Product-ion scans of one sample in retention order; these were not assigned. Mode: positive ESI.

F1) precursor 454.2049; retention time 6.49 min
DOMINANT, over 30%: m/z 99.0437, 135.0798, 229.1214, 313.1411, 327.1578, 341.1390, 341.1701, 355.1908, 359.1473, 373.1607, 373.2022, 387.1383, 391.1715, 401.1473, 401.1989, 419.1601, 419.2167, 437.1729

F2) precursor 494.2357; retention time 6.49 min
DOMINANT, over 30%: m/z 107.0852, 109.0645, 119.0852, 123.0798, 135.0799, 159.1162, 173.0954, 175.0750, 227.1054, 395.1817, 413.1967, 423.1782, 431.2110, 441.1865, 459.1548, 459.2034, 477.1723, 477.2217

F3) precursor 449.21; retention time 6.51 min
DOMINANT, over 30%: m/z 95.0852, 107.0850, 109.0647, 119.0853, 121.1007, 123.0797, 133.1007, 135.0800, 145.1007, 147.0798, 149.0957, 163.0747, 175.0746, 175.1111, 215.1058, 297.1477, 385.2007, 431.2116

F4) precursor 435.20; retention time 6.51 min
DOMINANT, over 30%: m/z 93.0696, 95.0851, 107.0851, 109.0645, 119.0852, 121.1006, 123.0800, 135.0799, 173.0956, 187.1110, 203.1056, 211.1118, 329.1718, 339.1571, 357.1681, 371.1836, 399.1745, 417.1879

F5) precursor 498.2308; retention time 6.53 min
DOMINANT, over 30%: m/z 93.0696, 107.0852, 109.0646, 119.0847, 123.0797, 125.0592, 133.1003, 135.0796, 151.0745, 163.0754, 165.0908, 177.0904, 191.1060, 403.1743, 417.1902, 445.1773, 463.1934, 481.2047

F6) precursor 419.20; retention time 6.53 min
DOMINANT, over 30%: m/z 95.0851, 107.0852, 109.0644, 119.0849, 121.1007, 135.0799, 159.0801, 177.0904, 187.1107, 189.0898, 267.1370, 295.1669, 297.1470, 341.1737, 355.1893, 383.1848, 401.1477, 401.1995

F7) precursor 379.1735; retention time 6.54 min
INTERMEDIATE, 10 to 30%: m/z 161.0949, 213.1269, 227.1057, 333.1679, 347.1479
DOMINANT, over 30%: m/z 241.1220, 255.1366, 259.1322, 273.1472, 283.1316, 301.1414, 315.1575, 319.1528, 329.1368, 343.1893, 361.1625, 361.2009, 379.1718

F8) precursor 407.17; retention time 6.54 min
DOMINANT, over 30%: m/z 135.0799, 161.0959, 173.0950, 187.1106, 203.1049, 269.1518, 283.1312, 283.1673, 311.1625, 329.1360, 329.1735, 343.1553, 343.1887, 361.1626, 371.1838, 389.1505, 389.1971, 390.2007

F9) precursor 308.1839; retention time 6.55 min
MINOR, up to 10%: m/z 109.1007, 123.0309, 137.1317, 142.0496, 182.0801, 196.0960, 201.9675, 216.1011, 230.1157, 243.9785, 244.1331, 259.1562, 290.1429, 291.1211
INTERMEDIATE, 10 to 30%: m/z 168.0647
DOMINANT, over 30%: m/z 154.0492, 290.1736, 308.1844

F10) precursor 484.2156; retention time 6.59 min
DOMINANT, over 30%: m/z 107.0850, 109.0642, 119.0848, 123.0797, 135.0796, 151.0748, 161.0957, 165.0906, 167.0697, 173.0955, 357.1677, 371.1458, 389.1552, 403.1671, 431.1652, 431.2118, 449.1723, 467.1910

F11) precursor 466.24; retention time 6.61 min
DOMINANT, over 30%: m/z 107.0849, 109.0641, 119.0848, 135.0797, 161.0954, 343.1523, 353.1731, 367.1885, 371.1450, 385.1570, 385.2028, 389.1555, 403.1686, 413.1546, 413.1980, 431.1573, 431.2160, 449.1690

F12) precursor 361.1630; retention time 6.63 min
INTERMEDIATE, 10 to 30%: m/z 81.0695, 107.0852, 135.0796, 213.0898, 223.1475, 227.1061, 241.1580, 251.1421, 255.1364, 283.1313, 287.1622, 301.1411, 343.1901
DOMINANT, over 30%: m/z 269.1519, 297.1468, 315.1575, 343.1524, 361.1627

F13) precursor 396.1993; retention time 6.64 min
INTERMEDIATE, 10 to 30%: m/z 227.1420, 241.1214, 255.1367, 269.1521, 273.1473, 283.1311, 287.1625, 297.1465, 301.1418, 319.1521, 329.1365, 343.1899, 361.2000
DOMINANT, over 30%: m/z 315.1572, 333.1682, 343.1525, 361.1628, 379.1738

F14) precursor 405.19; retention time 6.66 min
INTERMEDIATE, 10 to 30%: m/z 107.0848, 109.0644, 119.0853, 123.0797, 135.0799, 145.1009, 149.0955, 157.1003, 281.1524, 299.1625, 327.1580, 341.1734, 341.2430, 359.1837, 369.1672, 387.1333
DOMINANT, over 30%: m/z 387.1780, 405.1879

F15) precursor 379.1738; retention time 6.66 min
INTERMEDIATE, 10 to 30%: m/z 109.0643, 213.1261, 235.0947, 283.1306, 287.1624, 297.1471, 319.1523, 329.1368, 333.1680, 347.1470, 361.2042
DOMINANT, over 30%: m/z 255.1370, 301.1416, 315.1573, 317.1373, 343.1528, 361.1632, 379.1746

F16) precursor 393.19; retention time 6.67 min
DOMINANT, over 30%: m/z 109.0643, 119.0852, 123.0799, 135.0797, 145.1009, 161.0954, 173.0952, 175.1112, 199.1114, 213.1267, 241.1225, 269.1520, 297.1472, 315.1570, 329.1729, 347.1842, 375.1787, 393.1927

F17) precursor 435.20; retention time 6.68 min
DOMINANT, over 30%: m/z 95.0852, 107.0851, 109.0641, 121.1006, 123.0800, 135.0797, 161.0951, 173.0951, 187.1111, 189.0901, 201.0903, 269.1501, 311.1622, 339.1575, 357.1686, 371.1823, 399.1722, 417.1877

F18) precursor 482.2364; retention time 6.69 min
DOMINANT, over 30%: m/z 95.0851, 103.0387, 107.0850, 109.0640, 119.0849, 123.0798, 135.0795, 161.0954, 187.1107, 213.1109, 341.1704, 355.1556, 369.1684, 387.1812, 401.1969, 429.1824, 447.2013, 465.2181

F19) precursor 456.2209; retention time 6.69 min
DOMINANT, over 30%: m/z 107.0849, 135.0802, 161.0955, 177.0911, 241.1208, 269.1527, 301.1424, 315.1581, 343.1522, 357.1693, 361.1245, 361.1650, 375.1786, 389.1587, 393.1938, 403.1698, 407.1727, 421.1844

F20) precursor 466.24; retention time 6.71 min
DOMINANT, over 30%: m/z 107.0850, 109.0645, 119.0850, 149.0955, 189.0900, 343.1525, 353.1736, 371.1439, 371.1874, 385.1556, 385.2043, 403.1656, 403.2189, 413.1956, 431.1534, 431.2132, 449.1659, 449.2184

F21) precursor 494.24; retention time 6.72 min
DOMINANT, over 30%: m/z 109.0643, 119.0851, 123.0799, 133.1004, 135.0798, 145.1001, 159.0797, 161.0954, 175.0747, 175.1110, 395.1795, 399.1780, 413.1979, 431.2067, 441.1848, 459.1973, 477.2146, 494.2458

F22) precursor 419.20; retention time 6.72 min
DOMINANT, over 30%: m/z 109.0644, 119.0848, 123.0803, 135.0798, 163.0744, 173.0955, 201.0898, 225.1258, 267.1359, 281.1523, 313.1779, 323.1620, 327.1569, 341.1732, 373.2004, 383.1849, 401.1481, 401.1960

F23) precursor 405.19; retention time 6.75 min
INTERMEDIATE, 10 to 30%: m/z 135.0798, 145.1003, 161.0955, 259.1312, 267.1362, 281.1523, 313.1412, 313.1785, 327.1582, 341.1729, 345.1680, 355.1526, 359.1837, 369.1653, 373.1626, 387.2234
DOMINANT, over 30%: m/z 387.1785, 405.1884

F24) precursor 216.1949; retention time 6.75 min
MINOR, up to 10%: m/z 109.1006, 123.1164, 135.1162, 139.1110
INTERMEDIATE, 10 to 30%: m/z 93.0695, 95.0851, 97.0644, 111.0799, 121.1006, 125.0954, 198.1843, 216.1948
DOMINANT, over 30%: m/z 81.0697, 83.0853, 97.1008, 107.0850, 163.1474, 181.1579

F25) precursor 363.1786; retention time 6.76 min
INTERMEDIATE, 10 to 30%: m/z 161.0956, 187.1112, 257.1508, 303.1565, 313.1419, 317.1348, 345.1316
DOMINANT, over 30%: m/z 111.0798, 119.0850, 139.0748, 157.0853, 207.1005, 285.1468, 299.1626, 317.1732, 327.1570, 345.1683, 363.1774

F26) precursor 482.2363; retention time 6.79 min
DOMINANT, over 30%: m/z 109.0643, 119.0850, 123.0799, 135.0800, 137.0955, 149.0953, 157.0999, 161.0956, 177.0900, 215.1055, 369.1684, 383.1830, 387.1371, 387.1799, 401.1958, 429.1854, 447.2015, 465.2209

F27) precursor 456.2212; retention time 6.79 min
DOMINANT, over 30%: m/z 123.0794, 173.0954, 297.1468, 301.1413, 315.1570, 325.1407, 329.1363, 333.1682, 343.1522, 357.1687, 361.1633, 375.1788, 389.1574, 393.1938, 403.1682, 403.2195, 407.1731, 421.1835

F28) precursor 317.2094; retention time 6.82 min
MINOR, up to 10%: m/z 109.0641, 157.1007, 243.1364, 271.1311, 299.1266
INTERMEDIATE, 10 to 30%: m/z 147.1162, 171.1161, 173.1317, 197.1313, 215.1422, 255.1729, 257.1163, 257.1888, 299.1626, 299.1990
DOMINANT, over 30%: m/z 201.1264, 213.1264, 317.2101

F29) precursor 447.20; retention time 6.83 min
DOMINANT, over 30%: m/z 95.0851, 107.0848, 109.0643, 119.0848, 121.0643, 123.0801, 133.1004, 135.0798, 145.1005, 147.0796, 149.0955, 173.0959, 175.0744, 177.0901, 189.0902, 387.1782, 429.2307, 447.2056

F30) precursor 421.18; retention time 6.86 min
INTERMEDIATE, 10 to 30%: m/z 95.0852, 119.0849, 121.1007, 123.0800, 135.0798, 151.0749, 161.0951, 187.1106, 189.0905, 241.1227, 311.1620, 343.1523, 371.1871
DOMINANT, over 30%: m/z 107.0852, 385.2020, 403.1634, 403.2161, 421.1810

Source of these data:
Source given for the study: environmental samples
Acquired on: Q Exactive
Setting: Amazon rain-forest soil
Extract: solid phase extraction (PPL), methanol
Material: soil dissolved organic matter
Method: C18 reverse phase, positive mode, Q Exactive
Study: Soil DOM
Tags: DOM, Dissolved Organic Matter, Environmnetal Metabolomics, Soil
MassIVE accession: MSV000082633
